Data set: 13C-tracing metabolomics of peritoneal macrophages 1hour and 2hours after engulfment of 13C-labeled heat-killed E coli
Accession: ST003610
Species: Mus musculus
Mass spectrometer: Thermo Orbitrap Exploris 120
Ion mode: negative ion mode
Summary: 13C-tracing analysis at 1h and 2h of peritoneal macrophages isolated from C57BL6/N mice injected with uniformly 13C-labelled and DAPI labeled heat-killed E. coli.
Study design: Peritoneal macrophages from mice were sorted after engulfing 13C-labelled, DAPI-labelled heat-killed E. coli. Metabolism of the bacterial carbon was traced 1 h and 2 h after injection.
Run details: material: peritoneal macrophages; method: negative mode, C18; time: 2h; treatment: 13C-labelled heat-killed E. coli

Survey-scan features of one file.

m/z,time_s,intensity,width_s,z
397.333,155,1.3e5,4,-
554.346,155,3.1e5,7,-
532.299,155,2.8e5,3,-
895.571,155,2.2e5,1,-
871.691,155,1.5e5,7,-
661.376,155,1.5e5,4,-
792.554,155,1.4e5,5,-
387.267,155,1.2e5,2,-
409.291,155,2.7e5,36,-
160.937,155,1.8e5,4,-
489.335,155,1.7e5,6,-
365.244,155,2.4e5,7,-
762.584,155,1.5e5,2,-
448.187,155,1.3e5,3,-
523.217,155,1.2e5,3,-
914.582,155,1.2e5,6,-
134.866,155,1.1e5,2,-
155.002,156,5.2e5,35,-
459.255,156,2.8e5,18,-
241.217,156,2.6e5,4,-
178.067,156,1.7e5,4,-
674.469,156,1.4e5,2,-
447.306,156,1.3e5,2,-
873.577,156,8.6e4,2,-
116.926,156,2.5e5,3,-
471.274,156,1.7e5,17,-
672.955,156,1.4e5,3,-
330.292,156,1.2e5,2,-
752.588,156,1.1e5,4,-
353.306,156,6.6e5,2,1
86.060,156,6.2e5,2,-
389.283,156,6.1e5,3,1
392.318,156,2.4e5,7,-
712.988,156,2.3e5,23,-
873.459,156,2.3e5,2,-
686.470,156,2.2e5,9,-
88.004,156,2.1e5,5,-
711.478,156,1.9e5,4,-
86.172,156,1.0e5,1,-
91.317,157,2.9e5,2,-
445.309,157,2.3e5,2,-
95.728,157,2.2e5,3,-
147.959,157,1.7e5,4,-
471.325,157,1.1e5,2,-
307.195,157,1.1e5,2,-
149.995,157,8.3e4,2,-
872.574,157,3.8e5,3,-
698.471,157,2.9e5,4,-
509.386,157,2.3e5,1,-
420.153,157,2.0e5,7,-
840.569,157,1.8e5,5,-
673.481,157,1.8e5,22,-
613.560,157,1.6e5,17,-
647.466,157,1.6e5,14,-
159.942,157,1.2e5,5,-
821.566,157,1.1e5,2,-
95.840,157,1.0e5,1,-
467.303,157,1.0e5,2,-
409.332,157,2.7e5,2,-
157.863,157,1.8e5,5,-
564.345,157,1.2e5,1,-
127.341,157,1.2e5,4,-
75.009,157,1.2e5,1,-
700.987,157,1.2e5,4,-
339.231,157,2.6e5,12,-
477.335,157,2.2e5,2,-
733.434,157,2.0e5,9,-
687.980,157,1.3e5,3,-
256.236,157,9.6e4,2,-
369.269,158,6.1e5,6,-
509.342,158,1.8e5,5,-
518.281,158,1.5e5,3,-
375.278,158,1.5e5,2,-
313.165,158,1.2e5,3,-
192.083,158,1.1e5,4,-
798.536,158,1.1e5,2,-
411.234,158,9.9e4,2,-
284.268,158,9.7e4,3,-
725.494,158,1.7e5,7,-
596.348,158,1.4e5,3,-
248.973,158,1.2e5,1,-
778.555,158,8.7e4,4,-
134.897,158,3.5e5,6,-
91.317,158,2.9e5,3,-
448.187,158,1.5e5,6,-
83.025,158,1.3e5,2,-
75.284,158,8.7e4,2,-
618.484,158,7.4e4,2,-
702.597,158,3.4e5,4,-
323.190,158,2.3e5,2,-
821.649,158,1.5e5,6,-
681.553,158,1.4e5,2,-
199.007,158,1.1e5,3,-
173.046,158,1.0e5,2,-
132.868,159,2.5e5,13,-
394.300,159,2.8e5,6,-
723.477,159,1.3e5,3,-
773.634,159,1.0e5,4,-
649.518,159,8.5e4,2,-
711.506,159,2.2e5,1,-
363.249,159,1.0e5,2,-
701.147,159,1.0e5,1,-
777.625,159,2.6e5,2,-
823.549,159,2.4e5,2,1
161.914,159,1.5e5,2,-
366.222,159,1.5e5,6,-
523.341,159,1.4e5,12,-
558.314,159,1.1e5,2,-
112.999,159,1.1e5,5,-
735.501,159,1.1e5,3,-
824.577,159,1.0e5,2,-
768.552,159,9.7e4,2,-
509.337,160,3.5e5,5,-
556.318,160,2.4e5,6,-
71.014,160,2.2e5,12,-
389.287,160,2.2e5,4,-
722.973,160,1.8e5,5,-
437.304,160,1.7e5,5,-
526.203,160,1.6e5,16,-
187.098,160,1.5e5,4,-
66.010,160,1.5e5,5,-
169.834,160,1.4e5,6,-
612.386,160,1.2e5,3,-
629.368,160,1.1e5,2,-
93.824,160,7.8e4,2,-
680.973,160,1.8e5,3,-
804.575,160,1.7e5,17,-
399.221,160,1.7e5,3,-
713.492,160,1.6e5,11,-
91.816,160,1.3e5,5,-
623.215,160,1.1e5,5,-
396.296,160,9.4e4,2,-
517.278,160,3.9e5,9,1
499.250,160,2.4e5,4,-
447.244,160,2.1e5,3,-
580.361,160,1.7e5,9,-
752.558,160,1.4e5,7,-
116.972,160,1.4e5,12,-
477.335,160,1.2e5,3,-
850.646,160,1.2e5,3,-
792.532,161,3.4e5,18,-
418.344,161,1.8e5,8,-
795.574,161,1.7e5,14,-
602.358,161,1.7e5,6,-
160.937,161,1.6e5,14,-
597.368,161,1.4e5,12,-
411.288,161,1.3e5,6,-
723.497,161,1.1e5,4,-
389.335,161,1.1e5,2,-
677.448,161,1.1e5,3,-
688.581,161,9.3e4,3,-
337.234,161,6.2e5,37,-
659.544,161,3.4e5,1,1
519.258,161,2.0e5,7,-
458.261,161,1.7e5,8,-
539.326,161,1.5e5,4,-
709.965,161,1.4e5,7,-
797.552,161,1.2e5,3,-
341.043,161,1.1e5,2,-
389.275,161,1.1e5,5,-
762.584,161,1.0e5,2,-
171.103,161,8.8e4,2,-
583.513,161,5.4e5,3,1
872.573,161,3.7e5,3,1
299.259,161,2.3e5,2,-
297.244,161,1.9e5,1,-
700.485,161,1.7e5,3,-
443.374,161,1.7e5,1,-
465.085,161,1.7e5,1,-
711.981,161,1.6e5,2,-
504.211,161,1.6e5,5,-
724.486,161,1.5e5,2,2
658.440,161,1.4e5,2,-
100.934,161,1.3e5,4,-
737.518,161,1.0e5,3,-
762.529,161,1.7e5,13,-
445.345,161,1.4e5,2,-
899.566,161,1.0e5,2,-
793.535,162,2.0e5,16,-
80.975,162,1.4e5,9,-
661.376,162,1.2e5,4,-
121.016,162,1.1e5,4,-
156.945,162,2.8e5,6,-
739.534,162,2.1e5,8,-
339.327,162,1.9e5,6,-
673.965,162,1.6e5,7,-
778.576,162,1.5e5,14,1
826.568,162,1.4e5,4,-
776.560,162,1.4e5,7,-
814.560,162,1.3e5,2,-
199.007,162,1.2e5,3,-
459.325,162,1.1e5,5,-
699.497,162,9.9e4,1,-
382.263,162,9.8e4,6,-
551.363,163,1.6e5,17,-
709.463,163,1.5e5,7,-
765.527,163,1.4e5,7,-
536.406,163,1.4e5,5,-
285.083,163,1.3e5,24,-
178.067,163,1.3e5,4,-
